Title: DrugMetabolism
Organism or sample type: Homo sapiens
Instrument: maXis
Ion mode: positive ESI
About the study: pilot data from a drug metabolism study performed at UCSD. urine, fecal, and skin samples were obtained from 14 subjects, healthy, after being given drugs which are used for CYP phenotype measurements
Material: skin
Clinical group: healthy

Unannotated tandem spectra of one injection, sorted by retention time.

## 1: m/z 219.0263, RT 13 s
129.101 5
134.010 5
145.999 4
147.014 4
150.010 6
159.047 6
161.030 16
164.998 5
166.050 5
167.022 12
169.022 5
177.006 20
177.031 9
177.059 8
179.019 6
191.040 5
195.018 10
197.997 7
200.046 5
201.121 6
203.031 4
219.028 100

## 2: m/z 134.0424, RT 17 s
88.035 100
98.018 6
116.030 54
116.067 7
134.042 91

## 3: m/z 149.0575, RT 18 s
84.041 30
84.075 4
85.043 3
88.032 4
102.051 31
102.084 2
103.058 3
104.049 6
105.033 2
106.046 9
130.047 37
131.032 3
131.052 4
131.882 2
133.027 6
149.058 100

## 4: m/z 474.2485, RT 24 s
84.040 7
86.094 19
128.026 5
132.099 100
147.045 5
163.074 31
178.964 7
263.155 7
296.022 6
452.698 4

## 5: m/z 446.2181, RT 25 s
86.092 19
132.100 100
133.100 10
149.057 10

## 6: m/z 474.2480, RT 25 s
86.092 20
101.072 4
132.099 100
163.072 37
268.168 4
276.936 4

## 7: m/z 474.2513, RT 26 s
86.077 9
86.090 7
88.924 7
115.021 11
132.098 100
133.101 13
134.046 7
163.075 58
164.079 8
212.992 7
226.107 8
276.019 7
280.165 7
281.077 9
287.048 10
294.119 7
322.985 9
358.801 8
365.146 8
378.173 9
459.975 7
470.013 8

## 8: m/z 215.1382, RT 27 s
127.979 11
135.009 8
140.033 9
142.052 8
147.062 8
152.063 8
154.117 7
155.073 9
156.074 6
159.069 9
168.062 6
172.094 7
172.954 5
175.109 13
184.057 5
193.001 12
193.032 8
196.087 8
199.056 8
200.101 6
207.018 11
215.139 100

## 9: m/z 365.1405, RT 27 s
95.045 4
106.048 4
154.986 3
156.072 11
162.070 4
165.085 5
206.046 4
207.056 3
217.057 4
220.113 4
233.067 4
235.082 4
246.972 4
261.021 6
266.160 7
295.156 3
301.106 5
306.045 4
307.157 4
310.138 5
351.276 4
365.135 100

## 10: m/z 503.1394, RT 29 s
132.953 7
144.067 7
163.054 9
164.055 7
172.036 9
178.022 9
188.986 6
189.122 7
208.058 7
275.108 6
279.078 10
283.743 8
285.018 14
295.073 7
299.984 8
309.113 7
312.160 7
337.120 14
341.092 18
392.948 6
483.117 8
503.135 100

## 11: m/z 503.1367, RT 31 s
121.076 4
143.050 4
149.063 4
185.035 4
187.027 6
189.134 4
191.027 6
259.987 4
273.006 4
292.964 4
308.937 4
329.924 4
341.086 25
349.075 4
351.021 5
361.017 5
373.137 6
378.995 5
409.072 4
436.961 4
501.075 4
503.135 100

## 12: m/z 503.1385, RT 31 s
127.049 4
131.081 4
147.105 4
157.047 4
157.097 5
177.017 4
185.052 10
201.105 4
241.105 4
254.965 5
261.104 4
266.083 7
294.153 4
335.413 6
341.086 4
342.081 6
343.015 5
391.036 5
415.968 4
484.115 4
486.240 5
503.135 100

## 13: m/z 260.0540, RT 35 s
85.024 56
121.025 72
130.047 56
145.049 49
165.050 42
167.020 40
170.993 84
195.898 42
205.016 37
207.033 37
212.966 46
213.035 67
216.975 37
219.011 100
241.000 40
241.095 77
255.046 46
257.030 44

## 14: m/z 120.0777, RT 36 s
77.033 2
96.980 3
96.999 3
103.052 10
120.078 100

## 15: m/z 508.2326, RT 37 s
120.078 43
149.062 7
163.055 5
163.076 14
166.085 100
167.081 9
206.148 6
211.061 6
247.127 6
294.090 7
323.196 7
325.023 5
325.088 9
337.026 5
337.106 27
346.888 6
347.183 6
366.136 5
381.686 7
416.903 5
423.987 6
458.199 5

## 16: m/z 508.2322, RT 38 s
120.077 28
149.060 9
166.087 100
167.088 21
176.122 6
191.078 6
192.972 5
201.112 5
207.056 6
228.017 6
228.993 5
261.076 8
308.066 7
337.111 10
338.127 7
345.061 8
347.911 11
365.132 9
383.133 8
392.982 6
405.048 6
460.540 5

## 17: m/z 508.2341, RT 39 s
161.116 5
163.072 12
166.086 100
167.087 12
201.084 6
256.054 6
262.111 4
312.107 4
318.121 4
337.105 26
337.144 5
361.134 5
362.070 4
365.129 8
366.142 5
397.083 4
444.202 4
454.116 5

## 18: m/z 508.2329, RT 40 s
97.021 7
120.075 9
121.090 5
131.002 4
163.075 16
166.085 100
167.087 8
168.082 7
181.067 5
200.043 5
279.011 6
283.940 8
297.083 5
308.015 7
337.104 23
356.048 5
365.115 7
372.142 7
393.181 6
413.924 9
433.963 6
453.155 5

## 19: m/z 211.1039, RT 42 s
84.957 5
105.028 31
140.918 5
146.999 5
149.057 100
172.943 6
174.106 5
177.110 6
178.058 5
182.998 8
184.020 6
192.083 5
193.085 6
194.939 5

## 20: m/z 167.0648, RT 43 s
105.028 7
120.078 100
121.078 8
125.071 5
131.045 7
158.043 7
163.028 5
163.965 5
164.022 4
167.066 40

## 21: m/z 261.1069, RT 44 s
86.091 8
126.098 5
130.052 4
133.059 4
157.133 5
162.966 6
175.029 6
195.955 4
197.058 7
197.127 4
201.116 11
207.103 4
222.986 7
230.022 5
233.009 5
239.038 7
242.149 6
243.135 6
243.153 6
244.903 4
245.067 4
261.108 100

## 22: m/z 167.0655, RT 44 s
84.955 20
105.034 4
106.034 4
120.078 24
121.082 7
125.093 5
131.047 6
138.027 6
140.018 5
143.989 4
150.063 5
153.054 8
162.008 5
165.048 7
167.067 100

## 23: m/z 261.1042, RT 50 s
86.094 34
113.066 26
122.990 37
132.106 26
133.104 30
144.103 26
149.055 36
157.080 25
167.023 40
172.038 48
186.986 42
197.129 63
207.009 45
236.960 30
242.166 36
243.131 100
244.139 33
244.895 30
245.138 25

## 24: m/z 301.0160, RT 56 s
97.059 5
119.083 7
126.042 5
157.098 5
169.030 10
185.081 6
186.094 42
187.089 7
188.048 5
197.098 4
203.058 8
204.029 9
208.954 7
209.010 8
221.057 100
222.064 12
223.051 21
237.090 5
239.089 6
257.095 10
292.926 5

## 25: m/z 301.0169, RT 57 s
130.104 5
185.079 8
186.089 12
221.058 100
222.060 19
223.054 38
301.021 16

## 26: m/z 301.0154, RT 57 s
185.079 7
186.087 12
204.031 4
221.059 100
222.062 11
223.057 16
299.187 6
301.012 4

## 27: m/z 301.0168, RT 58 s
157.084 15
185.080 12
186.090 24
204.029 5
221.028 5
221.058 100
222.062 17
223.056 15
301.013 14

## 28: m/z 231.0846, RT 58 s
105.029 11
144.075 14
146.041 12
155.985 11
160.991 17
167.036 9
178.988 19
184.062 16
188.115 30
221.007 15
231.085 100

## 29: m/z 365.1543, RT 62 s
90.945 19
96.040 22
151.099 15
152.053 23
157.079 19
164.979 16
178.975 16
192.099 17
207.054 14
209.066 19
211.104 19
222.011 23
233.078 100
237.069 25
280.084 19
281.086 14
306.110 18
319.158 14
321.070 19
331.195 16
336.868 14
344.880 18

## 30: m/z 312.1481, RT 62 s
105.029 7
133.012 8
146.961 8
149.059 100
153.061 7
164.961 6
175.118 8
178.968 9
184.060 10
204.065 8
210.069 7
219.053 23
237.050 13
238.999 11
241.085 12
266.149 13
275.054 11
278.946 11
280.045 10
284.962 11
306.918 7
310.126 7

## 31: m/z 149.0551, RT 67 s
102.051 3
105.031 17
112.044 5
117.039 5
126.039 5
132.003 3
146.058 4
149.057 100

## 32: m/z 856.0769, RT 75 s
156.075 5
233.078 92
235.057 100
236.057 28
416.814 5
449.987 5
496.872 4
517.950 5
542.186 6
563.878 4
589.888 5
601.046 4
622.031 5
624.864 5
642.499 4
644.012 32
645.011 9
659.286 5
687.065 5
738.466 4
750.908 4

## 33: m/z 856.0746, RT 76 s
213.066 4
233.078 69
234.087 10
235.017 8
235.059 100
236.061 25
307.114 6
464.874 4
499.948 5
522.746 5
538.927 5
574.978 5
583.025 4
584.918 6
603.490 7
617.396 4
636.237 6
644.010 42
645.019 12
656.030 5
660.832 5
749.718 7

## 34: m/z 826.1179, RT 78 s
188.070 21
189.072 6
205.095 22
622.027 100
623.029 20

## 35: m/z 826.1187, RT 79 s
188.066 14
205.095 21
622.029 100
623.030 16

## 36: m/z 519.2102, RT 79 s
130.064 8
146.061 10
188.069 70
189.071 19
205.026 4
205.097 100
206.108 9
207.091 5
223.085 8
245.113 4
290.181 4
311.089 6
311.961 6
337.106 22
362.103 5
378.934 5
387.037 8
391.926 5
420.999 7
485.071 5
491.028 5
491.210 5

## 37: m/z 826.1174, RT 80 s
188.071 19
205.095 26
622.029 100
623.031 12

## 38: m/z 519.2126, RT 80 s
143.075 6
188.028 5
188.070 100
189.070 9
195.072 6
205.096 81
206.099 16
219.136 8
225.095 5
261.096 6
284.073 6
337.102 9
337.126 8
386.994 7
415.027 5
417.126 5
431.127 5
439.088 15
456.179 5
471.039 5
480.068 6
487.549 8

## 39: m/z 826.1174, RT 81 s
188.072 14
205.097 23
206.098 6
622.028 100
623.024 11

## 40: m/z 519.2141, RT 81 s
118.061 4
144.073 5
146.054 8
147.055 4
188.040 6
188.070 73
189.074 10
205.096 100
206.102 19
267.110 4
293.130 6
310.914 4
316.962 5
322.980 5
325.071 5
337.100 16
389.375 6
393.102 7
396.872 4
407.131 7

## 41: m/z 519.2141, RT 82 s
134.041 4
146.057 10
188.070 100
188.927 5
189.072 7
205.098 93
206.098 7
207.104 6
241.900 4
276.065 5
293.907 4
310.959 5
318.966 4
337.107 15
344.977 5
420.823 5
433.983 6
443.229 6
443.976 4
487.530 8

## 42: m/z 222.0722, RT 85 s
101.054 28
113.053 26
127.962 29
137.072 26
139.034 19
164.130 36
167.019 16
172.952 21
178.028 26
180.035 24
182.955 29
186.086 100
187.090 38
194.951 24
198.016 18
211.048 22
220.105 33

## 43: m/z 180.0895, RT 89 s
97.098 4
105.026 5
106.045 5
111.966 9
124.048 6
125.094 33
127.006 6
134.064 7
153.067 6
159.083 7
170.075 8
171.084 100
171.949 6
177.955 7
180.089 73

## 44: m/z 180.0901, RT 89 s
125.097 5
127.046 5
143.104 7
144.108 4
151.069 13
153.071 4
157.012 4
162.071 6
163.076 8
164.032 6
171.085 83
177.006 4
177.041 7
180.089 100

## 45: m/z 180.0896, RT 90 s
125.093 6
143.107 6
144.058 4
162.079 10
171.084 100
180.090 68

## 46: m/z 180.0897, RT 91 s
125.096 7
144.061 5
155.036 4
162.081 12
171.084 100
180.088 67

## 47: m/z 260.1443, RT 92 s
84.043 12
86.092 20
98.972 9
125.092 12
130.051 13
132.100 40
135.055 19
143.105 63
151.044 9
170.121 11
171.086 53
172.094 16
176.983 8
180.087 100
182.090 13
198.115 12
201.075 8
217.074 33
242.987 10
243.031 13
244.036 14
244.114 15

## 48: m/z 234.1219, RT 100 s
142.937 29
147.943 23
151.970 27
190.133 100
191.135 19
213.040 29
216.096 16
234.123 28

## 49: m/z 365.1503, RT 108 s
145.071 18
200.067 19
209.079 100
230.119 16
231.054 23
237.075 19
251.144 27
285.276 27
286.042 22
289.925 19
296.864 28
301.059 24
304.995 19
322.996 17
323.872 19
341.230 18

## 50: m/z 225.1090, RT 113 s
161.096 6
167.102 7
180.066 5
182.902 6
189.041 9
190.949 8
196.051 6
203.061 21
203.935 7
205.010 7
207.097 6
209.071 8
209.141 13
216.977 8
225.110 100

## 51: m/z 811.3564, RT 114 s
152.042 6
195.069 6
220.115 4
242.912 5
258.099 5
367.962 4
378.153 5
418.080 8
432.136 6
451.536 9
503.241 5
514.941 5
524.860 5
603.160 5
613.443 5
619.056 6
633.037 8
636.437 5
639.317 4
666.304 6
666.554 5
811.354 100

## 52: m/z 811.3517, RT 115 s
197.080 4
211.120 7
362.029 5
377.019 4
414.177 5
426.015 4
464.258 5
497.201 4
498.547 6
504.168 4
518.228 5
532.147 4
540.596 4
562.648 4
569.592 4
622.027 4
664.174 6
665.276 11
665.308 8
666.299 5
666.472 5
811.358 100

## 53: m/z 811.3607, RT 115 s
265.067 4
413.188 7
451.540 6
469.553 4
489.324 5
509.974 4
510.097 4
519.243 4
536.178 4
536.257 10
590.946 4
608.420 4
621.254 4
622.007 6
653.225 4
665.288 6
666.296 4
678.920 4
711.319 4
731.896 4
771.772 5
811.356 100

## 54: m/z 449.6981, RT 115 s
130.052 8
147.114 8
149.058 8
179.027 8
183.111 22
187.033 8
201.034 9
207.064 10
211.111 13
225.113 8
238.074 8
261.108 9
274.924 8
302.065 9
303.091 100
324.651 10
333.667 10
363.379 9
406.096 9
408.103 10
414.177 9
423.175 10

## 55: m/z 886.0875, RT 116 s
263.083 8
263.139 13
265.067 100
265.149 11
266.077 16
380.065 11
397.080 8
442.996 9
528.102 9
541.674 8
544.483 11
561.032 9
562.131 8
622.020 10
622.515 8
623.671 8
644.010 19
644.551 8
660.153 8
734.569 8
750.808 9
821.319 8

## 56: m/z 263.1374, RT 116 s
143.030 9
143.103 7
166.083 7
188.071 8
202.977 8
207.874 6
217.104 9
218.082 7
221.096 10
223.089 6
260.214 8
261.132 100
263.138 58

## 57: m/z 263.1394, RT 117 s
86.094 12
99.114 16
123.116 12
145.083 12
154.936 10
160.985 9
175.029 13
176.951 10
181.067 11
185.044 15
186.047 12
202.108 13
205.039 10
217.047 9
231.033 10
261.133 95
263.142 100

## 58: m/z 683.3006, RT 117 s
285.103 7
285.119 7
337.107 12
338.107 13
365.138 25
366.128 14
368.126 7
382.202 11
386.166 8
453.040 7
460.945 7
465.121 7
476.186 7
490.574 7
508.261 13
512.080 13
513.935 7
536.225 8
565.048 8
665.295 7
679.603 8
683.297 100

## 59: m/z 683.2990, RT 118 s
163.086 6
285.115 11
286.123 7
312.146 5
313.062 5
333.137 6
337.103 11
338.117 13
365.136 31
366.139 16
408.966 6
475.106 5
488.104 5
506.527 5
522.067 5
536.205 5
536.258 11
537.259 5
572.951 8
620.294 5
671.016 6
683.298 100

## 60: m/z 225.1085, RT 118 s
100.107 6
136.929 10
141.957 5
150.967 3
159.976 5
180.125 7
181.121 5
186.951 6
188.965 3
190.948 4
191.061 3
194.971 4
207.100 3
216.034 5
225.110 100
